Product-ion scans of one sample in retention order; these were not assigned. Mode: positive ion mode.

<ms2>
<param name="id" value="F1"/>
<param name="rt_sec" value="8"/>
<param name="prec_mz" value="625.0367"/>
<msms>
<ion mz="623.032" intensity="18"/>
<ion mz="622.029" intensity="100"/>
<ion mz="540.006" intensity="10"/>
<ion mz="477.990" intensity="4"/>
</msms>
</ms2>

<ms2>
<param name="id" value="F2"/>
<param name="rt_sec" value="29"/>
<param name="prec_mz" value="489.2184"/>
<msms>
<ion mz="323.147" intensity="6"/>
<ion mz="322.140" intensity="11"/>
<ion mz="294.142" intensity="10"/>
<ion mz="232.148" intensity="5"/>
<ion mz="225.078" intensity="4"/>
<ion mz="224.075" intensity="14"/>
<ion mz="223.071" intensity="100"/>
<ion mz="213.086" intensity="5"/>
<ion mz="200.141" intensity="6"/>
<ion mz="196.077" intensity="6"/>
<ion mz="195.076" intensity="62"/>
<ion mz="155.078" intensity="6"/>
<ion mz="147.110" intensity="5"/>
<ion mz="133.062" intensity="4"/>
<ion mz="132.067" intensity="19"/>
<ion mz="86.093" intensity="4"/>
</msms>
</ms2>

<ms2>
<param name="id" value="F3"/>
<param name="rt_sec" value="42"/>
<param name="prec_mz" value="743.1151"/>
<msms>
<ion mz="644.009" intensity="18"/>
<ion mz="623.035" intensity="15"/>
<ion mz="622.030" intensity="100"/>
<ion mz="211.010" intensity="4"/>
<ion mz="122.098" intensity="18"/>
<ion mz="105.070" intensity="14"/>
</msms>
</ms2>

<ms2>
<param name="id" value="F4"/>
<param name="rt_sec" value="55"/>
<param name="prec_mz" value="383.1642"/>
<msms>
<ion mz="335.162" intensity="17"/>
<ion mz="319.135" intensity="10"/>
<ion mz="318.134" intensity="100"/>
<ion mz="308.147" intensity="9"/>
<ion mz="306.136" intensity="7"/>
<ion mz="294.129" intensity="7"/>
<ion mz="293.128" intensity="10"/>
<ion mz="292.118" intensity="75"/>
<ion mz="272.130" intensity="8"/>
<ion mz="270.111" intensity="5"/>
<ion mz="258.111" intensity="9"/>
<ion mz="254.110" intensity="5"/>
<ion mz="245.125" intensity="5"/>
<ion mz="240.129" intensity="5"/>
<ion mz="228.104" intensity="7"/>
<ion mz="215.119" intensity="21"/>
<ion mz="214.112" intensity="10"/>
<ion mz="214.087" intensity="7"/>
<ion mz="213.107" intensity="8"/>
<ion mz="212.109" intensity="6"/>
<ion mz="203.116" intensity="10"/>
<ion mz="202.090" intensity="7"/>
<ion mz="200.106" intensity="15"/>
<ion mz="199.100" intensity="13"/>
<ion mz="198.093" intensity="6"/>
<ion mz="188.108" intensity="15"/>
<ion mz="187.100" intensity="7"/>
<ion mz="186.090" intensity="13"/>
<ion mz="185.080" intensity="6"/>
<ion mz="183.113" intensity="7"/>
<ion mz="174.093" intensity="24"/>
<ion mz="173.086" intensity="5"/>
<ion mz="162.091" intensity="5"/>
<ion mz="160.073" intensity="7"/>
<ion mz="100.075" intensity="5"/>
<ion mz="90.036" intensity="55"/>
</msms>
</ms2>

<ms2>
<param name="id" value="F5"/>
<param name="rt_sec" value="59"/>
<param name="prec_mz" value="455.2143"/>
<msms>
<ion mz="322.141" intensity="7"/>
<ion mz="294.144" intensity="6"/>
<ion mz="224.076" intensity="17"/>
<ion mz="223.071" intensity="98"/>
<ion mz="213.090" intensity="7"/>
<ion mz="196.080" intensity="11"/>
<ion mz="195.077" intensity="100"/>
<ion mz="179.080" intensity="4"/>
<ion mz="161.072" intensity="6"/>
<ion mz="132.065" intensity="8"/>
<ion mz="129.106" intensity="5"/>
</msms>
</ms2>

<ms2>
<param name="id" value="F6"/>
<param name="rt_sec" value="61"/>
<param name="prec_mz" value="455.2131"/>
<msms>
<ion mz="294.146" intensity="4"/>
<ion mz="237.123" intensity="6"/>
<ion mz="224.074" intensity="4"/>
<ion mz="223.072" intensity="100"/>
<ion mz="213.088" intensity="4"/>
<ion mz="196.079" intensity="6"/>
<ion mz="195.078" intensity="65"/>
<ion mz="136.076" intensity="4"/>
<ion mz="132.065" intensity="12"/>
<ion mz="72.081" intensity="5"/>
</msms>
</ms2>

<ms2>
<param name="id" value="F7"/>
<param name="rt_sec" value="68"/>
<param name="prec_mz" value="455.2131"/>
<msms>
<ion mz="322.137" intensity="8"/>
<ion mz="294.144" intensity="8"/>
<ion mz="224.075" intensity="16"/>
<ion mz="223.072" intensity="100"/>
<ion mz="196.080" intensity="11"/>
<ion mz="195.076" intensity="68"/>
<ion mz="161.074" intensity="5"/>
<ion mz="116.070" intensity="10"/>
</msms>
</ms2>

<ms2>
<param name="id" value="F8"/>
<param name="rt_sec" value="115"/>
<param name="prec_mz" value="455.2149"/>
<msms>
<ion mz="322.136" intensity="7"/>
<ion mz="294.146" intensity="11"/>
<ion mz="232.151" intensity="5"/>
<ion mz="224.075" intensity="16"/>
<ion mz="223.072" intensity="100"/>
<ion mz="196.081" intensity="10"/>
<ion mz="195.077" intensity="71"/>
<ion mz="179.079" intensity="4"/>
<ion mz="116.071" intensity="6"/>
</msms>
</ms2>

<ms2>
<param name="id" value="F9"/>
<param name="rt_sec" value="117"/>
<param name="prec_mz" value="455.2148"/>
<msms>
<ion mz="323.146" intensity="6"/>
<ion mz="322.139" intensity="7"/>
<ion mz="294.143" intensity="10"/>
<ion mz="224.076" intensity="14"/>
<ion mz="223.072" intensity="100"/>
<ion mz="196.083" intensity="5"/>
<ion mz="195.077" intensity="70"/>
<ion mz="166.052" intensity="5"/>
<ion mz="122.061" intensity="5"/>
<ion mz="116.071" intensity="18"/>
</msms>
</ms2>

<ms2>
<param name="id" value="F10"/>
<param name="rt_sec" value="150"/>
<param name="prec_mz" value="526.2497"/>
<msms>
<ion mz="508.243" intensity="4"/>
<ion mz="394.179" intensity="4"/>
<ion mz="393.179" intensity="15"/>
<ion mz="381.255" intensity="10"/>
<ion mz="366.191" intensity="4"/>
<ion mz="365.181" intensity="37"/>
<ion mz="364.224" intensity="9"/>
<ion mz="295.111" intensity="26"/>
<ion mz="294.109" intensity="100"/>
<ion mz="284.126" intensity="8"/>
<ion mz="276.099" intensity="4"/>
<ion mz="267.117" intensity="7"/>
<ion mz="266.114" intensity="53"/>
<ion mz="237.088" intensity="16"/>
<ion mz="215.138" intensity="4"/>
<ion mz="177.066" intensity="8"/>
<ion mz="173.088" intensity="7"/>
<ion mz="136.076" intensity="6"/>
<ion mz="132.065" intensity="5"/>
<ion mz="120.043" intensity="9"/>
<ion mz="116.069" intensity="10"/>
<ion mz="86.095" intensity="5"/>
</msms>
</ms2>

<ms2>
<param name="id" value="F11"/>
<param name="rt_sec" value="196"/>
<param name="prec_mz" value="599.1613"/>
<msms>
<ion mz="209.081" intensity="19"/>
<ion mz="182.053" intensity="11"/>
<ion mz="181.050" intensity="100"/>
<ion mz="167.071" intensity="25"/>
<ion mz="116.070" intensity="4"/>
</msms>
</ms2>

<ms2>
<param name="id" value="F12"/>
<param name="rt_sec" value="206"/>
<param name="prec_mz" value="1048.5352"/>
<msms>
<ion mz="1048.535" intensity="97"/>
<ion mz="1045.551" intensity="12"/>
<ion mz="864.435" intensity="15"/>
<ion mz="863.443" intensity="46"/>
<ion mz="862.429" intensity="100"/>
<ion mz="846.433" intensity="18"/>
<ion mz="845.426" intensity="41"/>
<ion mz="844.424" intensity="90"/>
<ion mz="834.444" intensity="10"/>
<ion mz="828.408" intensity="11"/>
<ion mz="827.406" intensity="18"/>
<ion mz="826.415" intensity="33"/>
<ion mz="751.399" intensity="8"/>
<ion mz="750.356" intensity="14"/>
<ion mz="749.353" intensity="24"/>
<ion mz="732.345" intensity="25"/>
<ion mz="731.336" intensity="42"/>
<ion mz="713.382" intensity="16"/>
<ion mz="713.323" intensity="16"/>
<ion mz="685.325" intensity="9"/>
<ion mz="649.303" intensity="12"/>
<ion mz="648.300" intensity="25"/>
<ion mz="632.298" intensity="8"/>
<ion mz="631.304" intensity="9"/>
<ion mz="630.344" intensity="14"/>
<ion mz="630.287" intensity="17"/>
<ion mz="535.215" intensity="14"/>
<ion mz="518.277" intensity="8"/>
<ion mz="517.220" intensity="8"/>
<ion mz="499.243" intensity="10"/>
<ion mz="454.227" intensity="10"/>
<ion mz="329.181" intensity="11"/>
<ion mz="320.126" intensity="9"/>
<ion mz="233.096" intensity="12"/>
<ion mz="230.113" intensity="8"/>
<ion mz="187.109" intensity="15"/>
</msms>
</ms2>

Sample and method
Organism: Acinonyx jubatus
MS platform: maXis
Run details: treatment: Special Beef diet; health: healthy; material: feces
Data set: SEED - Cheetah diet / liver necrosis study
